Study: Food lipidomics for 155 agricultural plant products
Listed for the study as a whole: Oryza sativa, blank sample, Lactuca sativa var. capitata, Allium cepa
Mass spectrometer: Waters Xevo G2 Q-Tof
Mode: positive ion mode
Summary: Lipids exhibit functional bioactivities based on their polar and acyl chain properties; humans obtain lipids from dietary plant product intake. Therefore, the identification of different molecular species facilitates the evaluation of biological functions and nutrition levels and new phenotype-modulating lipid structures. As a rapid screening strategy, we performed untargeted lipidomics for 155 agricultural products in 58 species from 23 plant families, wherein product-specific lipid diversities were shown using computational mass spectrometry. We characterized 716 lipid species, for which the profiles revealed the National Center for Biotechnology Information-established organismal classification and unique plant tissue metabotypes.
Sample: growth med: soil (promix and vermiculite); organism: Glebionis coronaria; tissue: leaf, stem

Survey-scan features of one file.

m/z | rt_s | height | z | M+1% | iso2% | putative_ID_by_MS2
1500.090 | 254 | 8.9e3 | 1 | 94 | - |
779.556 | 254 | 3.8e3 | - | - | - |
784.580 | 256 | 3.8e5 | 1 | 48 | 15 |
746.566 | 256 | 7.0e3 | - | - | - |
1568.151 | 256 | 4.8e3 | - | - | - |
1570.166 | 256 | 2.5e3 | - | - | - |
707.539 | 256 | 2.0e3 | - | - | - |
1459.045 | 256 | 1.7e3 | 1 | 39 | - |
1447.068 | 256 | 1.7e3 | - | - | - |
742.535 | 258 | 3.1e4 | 1 | 42 | 16 | PE 36:3, C41H76NO8P [M+H]+
923.516 | 258 | 2.9e3 | - | - | - |
940.506 | 258 | 2.8e3 | - | - | - |
430.379 | 260 | 2.0e4 | 1 | 41 | - |
768.557 | 260 | 6.6e3 | - | - | - |
551.426 | 260 | 3.7e3 | - | - | - |
772.587 | 263 | 1.3e5 | 1 | 48 | 15 |
810.596 | 263 | 1.9e4 | 1 | 56 | 15 | PC 38:4, C46H84NO8P [M+H]+
593.511 | 263 | 1.1e4 | - | - | - |
429.372 | 263 | 1.1e4 | - | - | - |
313.275 | 263 | 6.3e3 | - | - | - |
826.595 | 263 | 2.2e3 | 1 | 68 | - |
337.274 | 265 | 3.5e3 | - | - | - |
925.522 | 265 | 3.2e3 | - | - | - |
814.631 | 265 | 1.7e3 | - | - | - |
962.671 | 267 | 1.3e4 | - | - | - |
907.516 | 269 | 3.9e5 | 1 | 73 | 40 |
798.604 | 269 | 5.9e4 | 1 | 52 | 15 |
906.509 | 269 | 1.1e4 | - | - | - |
718.536 | 269 | 6.3e3 | 1 | 43 | - |
569.433 | 269 | 3.3e3 | 1 | 47 | - |
839.631 | 269 | 2.9e3 | - | - | - |
568.424 | 269 | 1.8e3 | - | - | - |
601.519 | 269 | 1.8e3 | - | - | - |
760.580 | 270 | 1.6e5 | 1 | 49 | 14 | PC 34:1, C42H82NO8P [M+H]+
395.387 | 273 | 9.8e4 | 1 | 30 | - |
633.525 | 273 | 2.0e4 | - | - | - |
896.671 | 273 | 1.6e3 | 1 | 30 | - |
967.538 | 275 | 1.7e4 | 1 | 35 | 40 |
968.539 | 275 | 1.3e4 | 1 | 50 | - |
963.577 | 275 | 7.4e3 | 1 | 71 | - |
905.499 | 275 | 2.6e3 | - | - | - |
824.614 | 275 | 1.8e3 | - | - | - |
744.549 | 277 | 1.5e4 | 1 | 55 | - |
828.645 | 277 | 3.3e3 | - | - | - |
772.571 | 277 | 2.8e3 | - | - | - |
786.595 | 278 | 2.0e5 | 1 | 50 | 16 | C44H85NO8P+
445.365 | 278 | 6.7e3 | 1 | 29 | - |
844.646 | 278 | 2.1e3 | 1 | 37 | - |
779.543 | 278 | 1.8e3 | - | - | - |
774.602 | 280 | 1.8e4 | 1 | 48 | - |
770.564 | 280 | 4.1e3 | - | - | - |
595.527 | 280 | 2.3e3 | - | - | - |
889.504 | 280 | 2.3e3 | - | - | - |
812.610 | 281 | 1.1e4 | 1 | 46 | - | PC 38:3, C46H86NO8P [M+H]+
537.532 | 281 | 6.6e3 | - | - | - |
907.516 | 283 | 1.1e5 | 1 | 75 | 43 |
885.541 | 283 | 2.0e3 | - | - | - |
568.424 | 283 | 2.0e3 | - | - | - |
905.576 | 285 | 2.5e3 | 1 | 43 | - |
816.569 | 285 | 2.4e3 | 1 | 66 | - |
608.523 | 287 | 4.2e4 | 1 | 37 | 9 |
313.276 | 287 | 1.5e3 | - | - | - |
816.652 | 289 | 5.6e4 | 1 | 52 | 15 |
800.621 | 289 | 1.8e4 | 1 | 48 | 14 |
429.373 | 289 | 1.5e4 | 1 | 30 | - |
591.497 | 289 | 5.2e3 | - | - | - |
634.539 | 291 | 6.4e4 | 1 | 43 | 10 |
842.669 | 291 | 2.8e4 | 1 | 54 | - | C48H92NO10+
617.512 | 291 | 7.0e3 | - | - | - |
573.487 | 291 | 3.8e3 | 1 | 35 | - |
446.372 | 291 | 2.4e3 | 1 | 22 | - |
596.523 | 291 | 2.3e3 | - | - | - |
570.442 | 291 | 1.9e3 | - | - | - |
639.498 | 291 | 1.7e3 | - | - | - |
423.418 | 295 | 2.4e4 | 1 | 28 | - |
891.522 | 296 | 3.1e4 | 1 | 68 | 35 |
890.517 | 296 | 5.1e3 | - | - | - |
788.612 | 298 | 1.9e4 | 1 | 52 | - | PC 36:1, C44H86NO8P [M+H]+
533.453 | 300 | 7.8e3 | 1 | 42 | - |
463.414 | 300 | 2.7e3 | 1 | 33 | - |
550.480 | 300 | 1.7e3 | - | - | - |
907.505 | 300 | 1.5e3 | - | - | - |
830.666 | 301 | 1.0e4 | 1 | 59 | 17 |
440.445 | 303 | 6.0e4 | 1 | 33 | 7 |
663.451 | 303 | 3.4e4 | 1 | 48 | 11 | Tris(2,4-di-tert-butylphenyl)phosphate, C42H63O4P [M+H]+
423.418 | 303 | 3.0e4 | 1 | 31 | - |
681.482 | 303 | 4.6e3 | - | - | - |
721.504 | 303 | 4.3e3 | - | - | - |
263.238 | 303 | 3.7e3 | - | - | - |
405.411 | 303 | 2.7e3 | - | - | - |
911.540 | 303 | 2.0e3 | - | - | - |
610.538 | 305 | 2.3e5 | 1 | 41 | 9 | DG 34:2, C37H68O5 [M+NH4]+
313.273 | 305 | 2.3e4 | 1 | 24 | - |
337.273 | 305 | 1.3e4 | - | - | - |
615.493 | 305 | 6.6e3 | - | - | - |
772.585 | 305 | 5.9e3 | 1 | 46 | 23 |
505.422 | 305 | 2.7e3 | - | - | - |
903.563 | 305 | 2.1e3 | - | - | - |
551.421 | 305 | 1.8e3 | - | - | - |
624.555 | 305 | 1.5e3 | - | - | - |
1209.004 | 305 | 1.5e3 | - | - | - |
575.502 | 307 | 3.2e4 | 1 | 40 | - |
610.467 | 307 | 2.9e3 | 1 | 61 | - |
926.535 | 307 | 2.2e3 | - | - | - |
925.531 | 307 | 2.2e3 | - | - | - |
885.548 | 309 | 6.1e4 | 1 | 59 | 19 |
636.554 | 309 | 2.7e4 | 1 | 40 | 14 | C39H74NO5+
814.629 | 309 | 4.8e3 | 1 | 38 | - |
554.443 | 309 | 1.6e3 | - | - | - |
1547.137 | 311 | 3.0e3 | - | - | - |
680.612 | 312 | 1.7e3 | - | - | - |
893.538 | 313 | 7.1e5 | 1 | 71 | 39 |
1340.299 | 314 | 1.8e3 | 2 | 120 | - |
894.693 | 314 | 1.8e3 | - | - | - |
892.530 | 315 | 9.4e4 | - | - | - |
571.442 | 315 | 4.1e3 | 1 | 18 | - |
570.441 | 316 | 9.5e3 | 1 | 36 | 8 |
937.530 | 316 | 4.9e3 | 1 | 67 | 37 |
844.683 | 317 | 4.2e4 | 1 | 54 | 17 | C48H93NO10 [M+H]+
907.519 | 317 | 5.5e3 | 1 | 78 | - |
682.631 | 317 | 4.0e3 | - | - | - |
870.695 | 317 | 1.5e3 | 1 | 66 | - |
885.550 | 319 | 1.3e4 | 1 | 62 | - |
812.608 | 319 | 4.5e3 | - | - | - |
951.589 | 319 | 3.5e3 | 1 | 67 | - |
786.599 | 319 | 2.7e3 | - | - | - |
788.611 | 319 | 2.2e3 | - | - | - |
908.492 | 319 | 1.6e3 | - | - | - |
852.667 | 321 | 1.2e4 | 1 | 71 | - |
759.567 | 321 | 2.7e3 | - | - | - |
429.372 | 323 | 2.4e4 | 1 | 35 | - | C29H49O2+
954.563 | 323 | 2.0e4 | 1 | 57 | - |
445.363 | 323 | 2.5e3 | - | - | - |
488.483 | 325 | 5.8e3 | - | - | - |
551.422 | 325 | 2.6e3 | - | - | - |
577.516 | 325 | 2.5e3 | - | - | - |
391.284 | 325 | 1.7e3 | - | - | - |
552.430 | 328 | 3.6e4 | 1 | 48 | 12 |
535.427 | 328 | 2.7e4 | 1 | 41 | 8 |
749.617 | 328 | 2.5e4 | 1 | 54 | 16 |
784.655 | 328 | 1.1e4 | 1 | 63 | 13 |
545.505 | 328 | 4.8e3 | - | - | - |
561.488 | 329 | 5.8e3 | - | - | - |
858.693 | 330 | 1.3e4 | 1 | 52 | - |
840.664 | 330 | 7.7e3 | 1 | 70 | - |
1002.741 | 330 | 1.8e3 | - | - | - |
904.539 | 330 | 1.6e3 | - | - | - |
893.534 | 332 | 2.3e5 | 1 | 73 | 39 |
800.609 | 332 | 1.6e4 | 1 | 47 | - | PE 40:2, C45H86NO8P [M+H]+
638.568 | 332 | 1.6e4 | - | - | - | C39H76NO5+
826.623 | 332 | 8.1e3 | 1 | 54 | - |
853.666 | 332 | 6.7e3 | - | - | - |
903.558 | 332 | 4.0e3 | - | - | - |
760.577 | 332 | 2.1e3 | - | - | - |
892.526 | 335 | 2.0e4 | - | - | - |
759.555 | 335 | 1.6e3 | - | - | - |
828.685 | 336 | 5.3e3 | - | - | - |
640.620 | 336 | 3.2e3 | - | - | - |
872.569 | 337 | 6.0e3 | - | - | - |
468.476 | 337 | 4.6e3 | 1 | 28 | - |
854.679 | 339 | 6.4e4 | 1 | 58 | 19 | C53H92NO7+
445.363 | 339 | 1.7e3 | - | - | - |
682.630 | 341 | 6.2e4 | 1 | 49 | 15 | C42H83NO5 [M+H]+
652.622 | 341 | 5.3e3 | 1 | 51 | - |
708.645 | 341 | 2.6e3 | 1 | 48 | - |
915.555 | 341 | 2.2e3 | - | - | - |
678.639 | 341 | 1.9e3 | - | - | - |
554.442 | 342 | 3.3e3 | - | - | - |
843.661 | 343 | 3.8e3 | - | - | - |
786.592 | 343 | 1.6e3 | - | - | - |
868.673 | 344 | 6.9e3 | 1 | 51 | - |
782.565 | 344 | 2.6e3 | 1 | 45 | - |
978.751 | 344 | 1.6e3 | 1 | 63 | - |
872.713 | 345 | 5.3e4 | 1 | 59 | 16 | C50H97NO10 [M+H]+
710.662 | 345 | 5.8e3 | 1 | 45 | 7 |
758.565 | 345 | 4.4e3 | 1 | 56 | - |
894.690 | 345 | 2.4e3 | 1 | 46 | - |
826.628 | 346 | 5.5e3 | - | - | - |
840.646 | 346 | 2.6e3 | 1 | 52 | - |
869.554 | 347 | 1.2e4 | 1 | 62 | - |
1047.769 | 347 | 3.9e3 | 1 | 32 | - |
816.638 | 347 | 3.1e3 | - | - | - |
780.551 | 347 | 1.8e3 | 1 | 48 | - |
817.660 | 347 | 1.7e3 | - | - | - |
842.671 | 348 | 1.9e4 | - | - | - | PC 40:2, C48H92NO8P [M+H]+
903.558 | 348 | 1.1e4 | 1 | 70 | 15 |
814.628 | 348 | 8.9e3 | 1 | 38 | - |
854.680 | 349 | 1.9e4 | 1 | 68 | - |
887.563 | 349 | 6.9e3 | 1 | 74 | - |
844.687 | 349 | 1.9e3 | 1 | 45 | - |
1052.774 | 351 | 9.3e3 | 1 | 36 | 23 |
830.682 | 352 | 2.7e4 | 1 | 52 | 17 | C51H92NO7+
684.648 | 352 | 7.8e3 | - | - | - |
395.370 | 352 | 3.5e3 | 1 | 24 | - |
893.547 | 352 | 2.7e3 | - | - | - |
429.372 | 352 | 2.0e3 | 1 | 46 | - |
935.590 | 352 | 1.8e3 | 1 | 53 | 33 |
666.636 | 355 | 3.4e4 | 1 | 41 | 12 | C42H83NO4 [M+H]+
696.646 | 355 | 1.0e4 | 1 | 40 | - |
798.634 | 355 | 5.4e3 | 1 | 73 | 29 |
1046.782 | 357 | 3.8e3 | 1 | 65 | 25 |
397.379 | 357 | 2.8e3 | - | - | - |
551.424 | 357 | 1.9e3 | - | - | - |
859.726 | 357 | 1.6e3 | - | - | - |
870.673 | 357 | 1.5e3 | - | - | - |
784.571 | 357 | 1.5e3 | - | - | - |
856.696 | 358 | 6.5e4 | 1 | 56 | 17 |
489.464 | 359 | 7.5e3 | 1 | 34 | - |
886.729 | 359 | 4.9e3 | - | - | - |
589.516 | 359 | 3.4e3 | - | - | - |
606.552 | 359 | 1.8e3 | - | - | - |
840.661 | 359 | 1.5e3 | 1 | 42 | - |
818.682 | 361 | 1.4e4 | 1 | 60 | - | C50H92NO7+
516.510 | 361 | 3.6e3 | - | - | - |
854.656 | 361 | 1.9e3 | - | - | - |
828.643 | 362 | 6.0e4 | 1 | 52 | - | PE 42:2, C47H90NO8P [M+H]+
519.476 | 362 | 3.2e4 | 1 | 35 | 6 |
831.681 | 362 | 1.6e4 | - | - | - |
395.366 | 362 | 2.3e3 | - | - | - |
870.573 | 365 | 2.2e3 | - | - | - |
871.831 | 365 | 1.8e3 | - | - | - |
784.656 | 365 | 1.6e3 | 1 | 47 | - |
871.568 | 366 | 1.1e6 | 1 | 58 | 18 |
872.469 | 366 | 7.7e3 | - | - | - |
871.366 | 366 | 3.4e3 | - | - | - |
872.724 | 366 | 2.0e3 | - | - | - |
690.497 | 366 | 1.6e3 | 1 | 48 | - |
1055.793 | 366 | 1.6e3 | - | - | - |
668.651 | 367 | 4.6e3 | 1 | 48 | - |
872.424 | 367 | 4.1e3 | - | - | - |
747.606 | 369 | 6.5e3 | 1 | 53 | 14 |
1022.788 | 369 | 4.4e3 | 1 | 46 | - |
401.289 | 369 | 2.9e3 | - | - | - |
832.700 | 371 | 6.8e4 | 1 | 57 | 18 | Sitoindoside I, C51H90O7 [M+NH4]+
710.665 | 371 | 2.6e4 | 1 | 50 | 10 |
782.640 | 371 | 1.0e4 | 1 | 61 | 16 |
569.433 | 371 | 8.2e3 | 1 | 33 | - |
568.430 | 371 | 4.7e3 | - | - | - |
165.129 | 371 | 1.7e3 | 1 | 14 | - |
1048.800 | 372 | 1.0e4 | 1 | 82 | 27 | C61H110NO12+
397.382 | 372 | 7.0e3 | 1 | 36 | - |
507.476 | 372 | 5.0e3 | 1 | 38 | - |
896.675 | 372 | 2.2e3 | - | - | - |
884.719 | 374 | 2.9e3 | 1 | 62 | - |
900.751 | 374 | 2.9e3 | 1 | 39 | - |
893.549 | 374 | 2.2e3 | - | - | - |
858.714 | 376 | 1.3e4 | 1 | 59 | 20 | C53H96NO7+
872.715 | 376 | 1.7e3 | - | - | - |
842.662 | 377 | 1.1e4 | 1 | 57 | 19 | PE 43:2, C48H92NO8P [M+H]+
870.693 | 377 | 9.9e3 | 1 | 74 | - |
871.416 | 377 | 2.3e3 | - | - | - |
690.509 | 377 | 1.7e3 | 1 | 50 | - |
533.493 | 379 | 4.3e3 | 1 | 41 | - |
1030.788 | 380 | 2.2e3 | 1 | 92 | - |
744.595 | 380 | 1.7e3 | 1 | 63 | - |
425.802 | 380 | 1.7e3 | - | - | - |
894.541 | 380 | 1.7e3 | - | - | - |
712.677 | 381 | 2.0e3 | 1 | 40 | - |
648.608 | 383 | 3.9e3 | 1 | 61 | - |
780.543 | 383 | 2.3e3 | - | - | - |
1056.807 | 383 | 1.8e3 | - | - | - |
1024.800 | 385 | 3.0e4 | 1 | 71 | 26 | C59H110NO12+
694.669 | 385 | 1.0e4 | 1 | 48 | 11 |
1029.761 | 385 | 1.8e3 | 1 | 85 | - |
553.438 | 387 | 3.7e4 | 1 | 45 | 9 |
552.431 | 387 | 1.1e4 | - | - | - |
535.431 | 387 | 1.5e3 | - | - | - |
1050.822 | 388 | 4.4e3 | 1 | 70 | 28 |
685.609 | 389 | 2.5e3 | - | - | - |
782.637 | 391 | 3.1e3 | 1 | 56 | - |
780.629 | 391 | 2.8e3 | - | - | - |
856.678 | 392 | 8.7e3 | 1 | 52 | 21 |
784.656 | 392 | 1.6e3 | 1 | 43 | - |
884.715 | 393 | 1.8e3 | - | - | - |
605.562 | 394 | 2.5e3 | - | - | - |
547.508 | 394 | 4.5e4 | 1 | 39 | 8 |
517.498 | 394 | 6.2e3 | - | - | - |
606.577 | 394 | 3.6e3 | 1 | 39 | - |
518.509 | 394 | 2.1e3 | - | - | - |
634.576 | 394 | 1.5e3 | 1 | 65 | - |
696.689 | 394 | 1.5e3 | - | - | - |
758.565 | 395 | 9.4e3 | 1 | 44 | 28 |
780.556 | 395 | 4.3e3 | 1 | 41 | - |
756.555 | 395 | 1.8e3 | - | - | - |
1032.811 | 395 | 1.7e3 | - | - | - |
429.369 | 395 | 1.5e3 | - | - | - |
892.524 | 395 | 1.5e3 | - | - | - |
782.643 | 398 | 2.5e3 | - | - | - |
1463.983 | 398 | 1.6e3 | - | - | - |
860.732 | 399 | 3.8e3 | 1 | 55 | - |
870.697 | 401 | 2.2e3 | - | - | - |
1462.972 | 401 | 2.2e3 | 1 | 71 | - |
552.533 | 402 | 2.4e3 | - | - | - |
536.512 | 402 | 2.3e3 | 1 | 22 | - |
850.611 | 404 | 3.0e3 | - | - | - |
535.508 | 404 | 6.0e3 | - | - | - |
870.694 | 404 | 2.1e3 | - | - | - |
552.538 | 404 | 1.8e3 | - | - | - |
850.620 | 404 | 3.1e3 | - | - | - |
552.528 | 406 | 2.0e3 | - | - | - |
1052.831 | 409 | 5.4e3 | 1 | 66 | 21 |
749.622 | 409 | 2.3e3 | - | - | - |
898.726 | 409 | 1.7e3 | - | - | - |
758.561 | 410 | 1.9e3 | - | - | - |
1034.821 | 411 | 4.2e3 | 1 | 61 | 22 |
1464.993 | 413 | 3.7e3 | 1 | 85 | - |
864.631 | 413 | 5.1e4 | 1 | 64 | 25 |
486.761 | 413 | 1.6e3 | 2 | 88 | - |
922.685 | 414 | 4.0e3 | 1 | 60 | 22 |
972.530 | 414 | 2.3e3 | 1 | 46 | 18 |
486.770 | 414 | 1.7e3 | - | - | - |
873.594 | 416 | 1.8e3 | - | - | - |
758.570 | 419 | 1.9e3 | - | - | - |
873.577 | 419 | 1.5e3 | - | - | - |
580.449 | 421 | 1.6e3 | - | - | - |
722.664 | 421 | 4.2e3 | 1 | 61 | 7 |
855.522 | 422 | 5.6e3 | 1 | 51 | 108 |
580.472 | 422 | 1.5e3 | 1 | 34 | - |
766.651 | 423 | 1.7e4 | 1 | 62 | - |
748.615 | 423 | 3.8e3 | - | - | - |
749.622 | 423 | 3.4e3 | - | - | - |
1465.013 | 423 | 2.2e3 | - | - | - |
537.438 | 423 | 1.5e3 | - | - | - |
575.539 | 423 | 6.7e3 | 1 | 35 | - |
1010.828 | 425 | 7.9e3 | 1 | 59 | 25 |
812.655 | 426 | 5.1e4 | 1 | 61 | 19 |
795.629 | 426 | 9.3e3 | 1 | 55 | 17 |
853.682 | 426 | 7.5e3 | - | - | - |
854.691 | 426 | 7.4e3 | - | - | - |
197.080 | 426 | 5.3e3 | 1 | 10 | - |
903.527 | 426 | 2.8e3 | 1 | 37 | 25 |
901.538 | 426 | 2.4e3 | 1 | 71 | - |
698.590 | 427 | 3.1e3 | - | - | - |
901.529 | 427 | 2.2e3 | 1 | 79 | - |
1467.012 | 428 | 3.3e3 | 1 | 81 | 40 |
545.528 | 428 | 2.8e3 | 1 | 42 | - |
768.665 | 429 | 5.1e4 | 1 | 58 | 18 |
751.637 | 429 | 9.8e3 | 1 | 46 | 13 |
859.540 | 429 | 9.5e3 | 1 | 50 | 19 |
750.633 | 429 | 8.4e3 | - | - | - |
857.538 | 429 | 8.3e3 | 1 | 68 | - |
1036.841 | 429 | 2.8e3 | 1 | 75 | - |
638.608 | 429 | 2.2e3 | 1 | 56 | - |
890.725 | 429 | 1.5e4 | 1 | 64 | 24 |
931.749 | 429 | 1.7e3 | 1 | 61 | 32 |
758.571 | 431 | 1.5e3 | - | - | - |
563.541 | 433 | 3.2e3 | - | - | - |
619.602 | 433 | 1.8e3 | - | - | - |
595.483 | 433 | 3.2e3 | - | - | - |
699.664 | 433 | 1.6e3 | - | - | - |
594.479 | 434 | 5.5e3 | - | - | - |
535.429 | 435 | 1.1e4 | - | - | - |
862.619 | 436 | 1.6e3 | 1 | 60 | - |
1467.014 | 437 | 2.1e3 | - | - | - |
714.495 | 438 | 1.5e3 | - | - | - |
866.715 | 439 | 2.1e3 | - | - | - |
867.733 | 439 | 1.5e3 | - | - | - |
866.725 | 440 | 2.7e3 | - | - | - |
1038.880 | 445 | 2.3e3 | - | - | - |
892.740 | 446 | 6.9e4 | 1 | 60 | 18 | TG 54:8, C57H94O6 [M+NH4]+
933.769 | 446 | 8.2e3 | 1 | 72 | 27 |
750.700 | 449 | 1.6e3 | - | - | - |
1008.839 | 449 | 1.6e3 | - | - | - |
534.424 | 450 | 1.7e3 | - | - | - |
843.720 | 451 | 1.7e3 | 1 | 31 | - |
842.722 | 452 | 2.5e3 | 1 | 59 | 21 |
916.792 | 452 | 2.4e3 | 1 | 70 | - |
758.571 | 453 | 1.6e3 | 1 | 40 | - |
1179.772 | 454 | 1.6e3 | - | - | - |
690.507 | 454 | 1.5e3 | 1 | 43 | - |
1181.781 | 455 | 1.9e3 | 1 | 73 | - |
714.509 | 455 | 1.6e3 | - | - | - |
444.374 | 455 | 1.5e3 | - | - | - |
537.443 | 455 | 7.5e4 | 1 | 35 | 8 |
666.641 | 455 | 3.1e3 | - | - | - |
177.163 | 455 | 1.7e3 | - | - | - |
536.436 | 456 | 7.0e4 | - | - | - |
535.429 | 456 | 1.5e4 | - | - | - |
581.434 | 456 | 1.4e4 | 1 | 50 | 10 |
553.441 | 456 | 7.9e3 | 1 | 41 | 7 |
595.483 | 456 | 2.0e3 | 1 | 44 | - |
147.932 | 456 | 1.8e3 | - | - | - |
726.695 | 457 | 3.0e3 | 1 | 35 | - |
868.739 | 459 | 1.9e4 | 1 | 52 | 12 | TG 52:6, C55H94O6 [M+NH4]+
909.764 | 460 | 2.3e3 | - | - | - |
894.752 | 462 | 9.2e4 | 1 | 66 | 22 |
935.780 | 462 | 9.3e3 | 1 | 85 | 16 |
942.812 | 462 | 1.5e3 | 1 | 48 | - |
922.785 | 463 | 1.5e3 | - | - | - |
856.735 | 465 | 2.1e3 | 1 | 52 | - |
994.858 | 467 | 2.7e3 | 1 | 83 | 23 |
872.554 | 467 | 1.7e3 | - | - | - |
844.731 | 469 | 2.6e3 | 1 | 74 | - |
766.644 | 470 | 4.7e5 | 1 | 58 | 18 |
855.516 | 470 | 1.5e4 | 1 | 54 | 103 |
749.618 | 470 | 1.3e4 | 1 | 60 | - |
808.695 | 470 | 4.1e3 | 1 | 61 | - |
807.673 | 470 | 2.7e3 | - | - | - |
794.684 | 470 | 1.6e3 | - | - | - |
714.500 | 470 | 1.5e3 | - | - | - |
